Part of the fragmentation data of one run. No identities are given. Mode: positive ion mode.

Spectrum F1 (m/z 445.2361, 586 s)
**top** 443.2943, 443.3347
**high** 171.1379, 226.1271, 339.1129, 340.1125, 345.2188, 357.1714, 372.2411, 399.2404, 408.1708, 411.2173, 442.4064, 443.2503

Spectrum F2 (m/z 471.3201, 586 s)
**top** 182.1251, 202.1084, 363.1574, 454.9595, 468.5457, 469.3299
**high** 176.1080, 303.0750, 427.2627, 465.5143

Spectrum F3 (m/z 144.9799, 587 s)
**top** 121.9652
**high** 144.9839
**mid** 103.9531, 123.9663, 131.9613

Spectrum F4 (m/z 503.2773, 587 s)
**top** 503.2834
**mid** 85.1005, 205.1227, 275.1243, 294.9140, 322.0663, 437.1744, 453.3023, 457.2676, 458.2804, 500.3620, 501.2561, 501.2955, 501.3416

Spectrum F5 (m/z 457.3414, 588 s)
**top** 457.3394
**mid** 80.8969, 80.9499, 122.0123, 162.9977, 187.0315, 229.1514, 239.1095, 246.8433, 262.8600, 284.2674, 289.1548, 347.1664
**low** 455.1703

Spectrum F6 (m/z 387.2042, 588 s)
**top** 387.1989
**high** 385.2579
**mid** 240.2259, 283.1450, 295.1864, 341.1873, 346.9861, 385.2067, 385.3001
**low** 195.1426, 371.2287, 384.4188

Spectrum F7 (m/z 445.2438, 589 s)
**top** 445.2393
**high** 443.3343
**mid** 120.0865, 264.2732, 272.1561, 291.2965, 399.2271, 400.2319, 442.8009, 443.2991
**low** 144.0962, 204.1275, 297.2283, 443.1857

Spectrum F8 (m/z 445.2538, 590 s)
**top** 341.1914, 443.2974, 443.3402
**high** 95.0863, 134.0178, 215.0465, 216.9187, 283.1515, 289.3273, 354.2372, 399.2251, 400.2369, 404.9750, 442.3345

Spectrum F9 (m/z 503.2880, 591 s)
**top** 503.2840
**mid** 140.0574, 318.7083, 457.2726, 458.2902, 459.2867, 478.3237, 501.3348, 501.3770
**low** 111.1138, 243.0387, 325.2484, 341.1908, 415.2341

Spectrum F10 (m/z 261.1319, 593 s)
**top** 261.1325
**mid** 121.1022, 191.0757

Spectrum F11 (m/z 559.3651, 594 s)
**top** 89.0514, 124.0869, 557.3567
**high** 88.0462, 90.9748, 127.0618, 184.9817, 280.2583, 329.8800, 371.2388, 429.3845, 469.2558, 515.3187, 552.1363

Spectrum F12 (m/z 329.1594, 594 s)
**top** 329.1594
**mid** 80.0576, 85.0986, 90.9801, 91.9812, 131.0898, 134.9580, 162.9978, 184.8852, 213.9405, 229.8945, 244.9840, 311.3106, 327.2024

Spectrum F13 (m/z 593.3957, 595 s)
**top** 593.3969
**high** 310.3142, 590.3950, 591.3647, 591.4163
**mid** 98.9870, 132.1165, 164.1123, 193.1430, 327.3110, 386.9919, 572.3779, 572.5441, 591.2515

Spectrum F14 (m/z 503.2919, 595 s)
**top** 501.3193, 501.3733
**high** 177.1013, 256.8019, 411.2691, 415.2181, 437.1825, 438.2115, 454.9785, 455.3762, 457.2655, 478.4049, 500.3712, 500.4009

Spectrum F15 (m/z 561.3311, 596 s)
**top** 559.3827, 561.3261
**mid** 177.1434, 226.9432, 264.2735, 289.0203, 310.3097, 330.8364, 345.2365, 390.9690, 393.0126, 515.3160, 546.5260, 559.5106

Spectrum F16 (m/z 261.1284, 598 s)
**top** 261.1294
**mid** 129.0445

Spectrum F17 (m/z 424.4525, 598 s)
**top** 424.4559
**high** 195.1226
**mid** 126.1378, 172.1655, 184.1389, 197.0800, 235.0517, 239.1528, 254.9874, 282.9840, 380.0649, 381.2998, 382.8662, 422.3594

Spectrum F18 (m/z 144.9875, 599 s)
**top** 121.9661
**high** 131.9612

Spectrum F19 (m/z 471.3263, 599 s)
**top** 471.3294
**mid** 98.9839, 144.0785, 182.0151, 187.0951, 385.2502, 425.9843, 428.9693, 468.3466, 469.2235, 469.3146
**low** 80.9491, 132.9898, 221.0770

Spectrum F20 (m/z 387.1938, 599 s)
**top** 387.1989
**high** 385.2570
**mid** 216.9290, 341.1968, 385.1562
**low** 80.9379, 133.0897, 218.9202, 222.1146, 283.1467, 304.3102, 330.1566, 359.2088, 371.2283

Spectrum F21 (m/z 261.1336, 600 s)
**top** 261.1317
**mid** 90.9770, 96.0920, 138.1053, 259.1152

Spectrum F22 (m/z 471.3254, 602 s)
**top** 471.3288
**mid** 237.0008, 355.3118, 469.2384, 469.3130
**low** 141.0454, 171.1421, 306.8373, 374.0809, 386.2288, 405.0888, 456.0832, 468.5473, 469.1056

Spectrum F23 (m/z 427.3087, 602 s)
**top** 427.3038
**high** 90.9782
**mid** 190.9007, 234.1501, 248.0621, 268.9624, 369.9045, 425.4465

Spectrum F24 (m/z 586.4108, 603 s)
**top** 586.4165
**high** 582.8662, 583.3799, 583.8809, 584.0737, 584.3881
**mid** 172.9864, 214.1359, 260.9284, 264.1919, 311.1810, 433.0615, 584.3511, 584.4368

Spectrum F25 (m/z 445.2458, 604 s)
**top** 445.2436
**high** 399.2353, 443.3011
**mid** 184.9743, 218.9162, 227.0728, 247.0922, 315.0893, 331.1978, 404.9692, 430.3077
**low** 217.9161, 377.0375, 400.2399

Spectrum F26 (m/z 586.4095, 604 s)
**top** 586.4061
**high** 80.9495, 283.2574, 582.8784, 583.4036
**mid** 235.1589, 284.8065, 289.1360, 427.2179, 521.0109, 584.0764, 584.3812, 584.4403, 584.8767

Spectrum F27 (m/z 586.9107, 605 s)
**top** 586.9144
**mid** 80.9495, 99.0820, 101.0599, 149.0943, 238.2191, 270.0705, 311.3036, 376.0070, 583.3816, 583.8889, 583.9287, 584.0624, 584.3899

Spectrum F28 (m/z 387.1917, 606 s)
**top** 385.2611
**high** 341.1960, 358.3444, 371.2365
**mid** 80.9488, 182.9205, 184.9805, 187.8917, 218.9131, 313.0629, 317.2123, 323.0501, 357.2589, 383.2159

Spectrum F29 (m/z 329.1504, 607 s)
**top** 90.9759, 283.1540, 327.2154
**high** 124.0703, 158.9610, 191.9510, 213.9762, 240.8825, 259.0923, 263.8294, 283.9038, 286.3112, 313.1458, 327.1378

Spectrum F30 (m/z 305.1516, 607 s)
**top** 305.1554
**high** 80.9492
**mid** 113.0601, 138.9065, 180.1741, 184.8849, 190.9333, 236.9961, 240.0707, 245.1027, 262.9877

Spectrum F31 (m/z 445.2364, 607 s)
**top** 445.2403
**high** 399.2408, 443.2955, 443.3325
**mid** 107.9629, 224.0754, 269.8265, 385.2783, 403.0169
**low** 261.0632, 281.2480, 386.9918, 404.9872, 427.2189

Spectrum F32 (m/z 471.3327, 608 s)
**top** 471.3258
**mid** 191.9041, 266.1929, 386.9758, 412.9419, 468.5366, 469.3673
**low** 82.9486, 218.1980, 238.2739, 259.0569, 401.0000, 407.9620, 452.3689

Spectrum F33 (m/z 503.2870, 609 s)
**top** 501.3325
**high** 115.0346, 156.0384, 170.0314, 218.9159, 245.0739, 256.3026, 321.8656, 327.2080, 335.1479, 338.1753, 392.1710, 412.2747, 458.2853

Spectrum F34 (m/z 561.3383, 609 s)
**top** 559.3790
**high** 515.3175, 559.5167
**mid** 166.0866, 169.0432, 216.1058, 222.9785, 309.3218, 337.1979, 457.2767, 470.3136, 488.9661, 545.2969, 559.4578

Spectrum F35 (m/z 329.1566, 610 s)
**top** 329.1566
**mid** 90.9797, 158.9642, 263.8050, 263.9013, 270.0944, 283.1747, 286.9665, 327.2134, 327.2513
**low** 262.9359, 282.1588, 286.9919, 327.1767

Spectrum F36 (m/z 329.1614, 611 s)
**top** 329.1578
**mid** 90.9769, 162.0110, 172.9863, 239.1312, 247.8804, 283.1454, 286.3110, 327.2166, 327.3156, 327.3883
**low** 222.8776, 233.0832, 289.1569

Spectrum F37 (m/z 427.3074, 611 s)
**top** 427.3053
**mid** 90.9781, 136.0799, 140.0690, 190.9046, 205.1062, 357.2118, 383.2467, 384.9676, 425.2870
**low** 165.0879, 221.0717, 283.0176, 424.4581

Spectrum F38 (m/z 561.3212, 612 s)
**top** 559.3843, 561.3229
**high** 515.3185, 559.5125
**mid** 510.4112, 555.0445, 559.0173
**low** 86.0889, 184.0683, 281.3049, 297.0807, 326.2342, 459.3470, 520.0041

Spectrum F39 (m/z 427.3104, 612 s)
**top** 90.9742, 188.0844, 197.1949, 206.9769, 259.8959, 385.1827, 424.4756, 425.0288, 425.1559, 425.2952
**high** 139.0804, 301.0022, 312.0702, 384.0287

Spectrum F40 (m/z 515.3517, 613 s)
**top** 515.3561
**mid** 275.3171, 512.4798, 513.3850, 513.6935
**low** 219.9291, 225.0457, 242.2803, 250.2520, 348.1461, 446.2350, 469.3612, 472.9920, 487.9733

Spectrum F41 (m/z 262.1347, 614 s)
**top** 120.0844, 262.1352
**high** 116.9731, 176.9949, 189.0933, 192.8696, 259.0135

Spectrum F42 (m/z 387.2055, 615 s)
**top** 387.2009
**high** 385.2551
**mid** 252.9911, 385.2936
**low** 80.9418, 133.0854, 217.0835, 218.9641, 235.9454, 286.0720, 341.1926, 342.1808, 344.9962, 353.2272

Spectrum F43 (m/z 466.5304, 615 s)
**top** 466.5330
**high** 239.1476
**mid** 80.9484, 103.0771, 147.1152, 205.1974, 227.2079, 287.1961, 302.0656, 347.2167, 362.9869, 396.9838, 405.1164, 425.9731

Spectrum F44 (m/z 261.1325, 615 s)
**top** 261.1315
**mid** 93.0455, 135.0018, 165.0822, 175.0561, 193.0443, 204.0269, 228.8856

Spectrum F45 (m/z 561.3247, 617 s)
**top** 559.3801, 561.3268
**high** 559.5190
**mid** 254.8853, 282.2860, 369.2299, 387.8710, 479.3263, 485.2663, 507.2861, 515.3243, 516.3450, 558.4301, 559.5731

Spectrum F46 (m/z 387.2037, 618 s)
**top** 387.1982
**high** 385.2510
**mid** 80.9506, 179.1790, 188.1339, 229.2562, 341.1908, 342.1276, 368.9610, 385.2983, 385.3393
**low** 218.9175

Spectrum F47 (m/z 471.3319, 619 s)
**top** 471.3279
**mid** 80.9513, 285.9601, 423.3328, 468.3531, 468.5385, 469.1971
**low** 201.0826, 266.8902, 311.1669, 336.9248, 336.9863, 408.2401, 451.3065

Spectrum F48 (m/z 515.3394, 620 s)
**top** 171.1184, 226.9546, 339.0584, 448.9799, 512.5042, 513.3352, 513.3897, 513.4089
**high** 99.1182, 249.7167, 281.2957, 289.1528, 365.9464, 490.2169

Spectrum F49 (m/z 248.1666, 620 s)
**top** 124.0870
**mid** 148.0877, 189.1125, 206.1406
**low** 80.9473, 125.0916, 149.0935, 166.1150, 189.0924

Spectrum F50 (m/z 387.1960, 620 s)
**top** 387.1989
**high** 385.2557
**mid** 112.1181, 162.9974, 193.1529, 319.0201, 341.1957, 369.1906, 385.2156, 385.2964
**low** 145.1058, 254.9890, 262.8969, 283.1610

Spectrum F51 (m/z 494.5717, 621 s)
**top** 90.9732, 98.9734, 151.1196, 175.1521, 176.0671, 293.2017, 298.9771, 317.0935, 323.2580, 441.2079, 491.2510, 492.2220, 492.4890, 492.5319

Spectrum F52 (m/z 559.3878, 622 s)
**top** 559.3795
**mid** 87.0448, 115.1169, 124.0921, 145.0844, 172.9768, 222.9789, 258.1726, 513.3903, 515.3140, 543.3745, 548.8503, 556.3937, 557.3583

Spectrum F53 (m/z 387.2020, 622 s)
**top** 387.2007
**high** 385.2535
**mid** 201.0046, 371.2233
**low** 180.1418, 218.9204, 283.1523, 341.1913, 342.2009, 368.2556, 369.1958, 372.2249, 374.7933, 385.1450

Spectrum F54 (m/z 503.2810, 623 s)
**top** 503.2863
**high** 501.3087
**mid** 98.9815, 268.8190, 318.2547, 336.9758, 340.0105, 372.9039, 432.9850, 437.2001, 457.1579, 457.2751, 483.3408, 501.3510

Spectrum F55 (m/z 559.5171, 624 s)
**top** 559.5204
**low** 87.0466, 117.0853, 226.9526, 323.2949, 330.8442, 514.8020, 515.3240, 515.9070, 556.2950, 556.3691, 557.3717, 557.4156, 557.5457

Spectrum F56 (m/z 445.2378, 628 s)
**top** 445.2423
**high** 399.2304, 443.3031
**mid** 195.9567, 206.1146, 222.9877, 225.2510, 282.0084, 341.1916, 380.0712, 400.2379, 415.8929, 443.2645
**low** 277.1084

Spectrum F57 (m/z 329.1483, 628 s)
**top** 90.9761
**high** 122.9831, 124.0861, 160.0914, 194.8678, 207.1367, 212.9706, 213.9314, 261.1219, 283.0070, 284.1466, 311.2788, 327.1994

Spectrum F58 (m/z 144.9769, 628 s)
**top** 121.9665
**high** 131.9607
**low** 123.9657

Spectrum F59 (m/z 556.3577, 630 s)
**top** 87.0449, 553.8491, 554.4214
**high** 89.0646, 117.0952, 219.1801, 285.9829, 287.1528, 292.7812, 427.2641, 527.4114, 553.3666, 554.3508, 556.3629

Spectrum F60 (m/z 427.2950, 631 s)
**top** 90.9783, 124.1169, 158.9634, 168.1000, 192.9130, 226.9517, 258.9799, 281.1583, 357.2614, 381.3011, 386.9785, 425.1652, 425.3292, 425.4895

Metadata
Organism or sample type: Homo sapiens
Mass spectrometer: maXis impact HD
Preparation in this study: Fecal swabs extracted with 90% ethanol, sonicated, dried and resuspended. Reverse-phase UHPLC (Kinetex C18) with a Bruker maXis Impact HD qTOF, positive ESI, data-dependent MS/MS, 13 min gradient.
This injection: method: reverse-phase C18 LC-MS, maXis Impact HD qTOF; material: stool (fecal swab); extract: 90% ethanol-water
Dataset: American Gut Phase 1 - Metabolomics
